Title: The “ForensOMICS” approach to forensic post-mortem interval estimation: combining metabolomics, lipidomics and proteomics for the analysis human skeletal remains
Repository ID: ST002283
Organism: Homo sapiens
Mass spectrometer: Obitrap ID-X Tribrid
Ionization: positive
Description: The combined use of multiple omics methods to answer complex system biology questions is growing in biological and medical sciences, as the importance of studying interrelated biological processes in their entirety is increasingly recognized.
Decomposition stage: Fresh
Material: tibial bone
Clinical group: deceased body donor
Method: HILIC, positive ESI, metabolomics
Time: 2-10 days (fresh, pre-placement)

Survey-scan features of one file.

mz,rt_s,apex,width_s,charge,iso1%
570.9127,119,3.5e5,5,-,-
346.2583,119,2.5e5,15,-,-
309.2262,119,4.0e5,6,-,-
583.7437,119,3.2e5,4,-,-
843.5811,119,3.1e5,5,2,107
569.0676,119,3.0e5,7,-,-
164.8723,119,2.6e5,2,-,-
901.6226,120,3.8e5,5,-,-
636.7783,120,3.4e5,2,-,-
651.1191,120,3.0e5,4,-,-
442.3370,120,2.8e5,7,-,-
535.3341,120,2.6e5,5,-,-
164.8688,120,2.1e5,2,-,-
170.3758,120,2.3e5,3,-,-
209.1530,120,1.8e5,4,-,-
739.5318,123,4.0e5,5,-,-
680.9784,123,2.9e5,3,-,-
268.1898,124,2.6e5,4,-,-
375.2141,124,1.7e5,6,-,-
540.4095,124,1.6e5,3,-,-
691.9666,124,1.4e5,4,-,-
186.8861,124,1.0e5,3,-,-
513.3659,124,3.2e5,3,-,-
702.9900,124,2.1e5,4,-,-
402.3364,124,2.0e5,4,-,-
207.1221,124,1.0e5,3,-,-
363.2195,125,2.7e5,3,-,-
725.0042,125,2.3e5,5,-,-
783.5531,125,2.2e5,2,2,114
244.1901,125,2.9e5,5,-,-
270.2058,125,2.4e5,3,-,-
596.3631,125,1.9e5,4,-,-
266.1737,125,1.7e5,3,-,-
640.3891,126,3.8e5,2,-,-
512.3787,126,3.7e5,4,-,-
302.1744,126,2.7e5,5,-,-
794.0342,126,2.2e5,2,-,-
192.3898,126,1.1e5,2,-,-
192.3852,126,1.1e5,2,-,-
390.3367,127,3.8e5,5,-,-
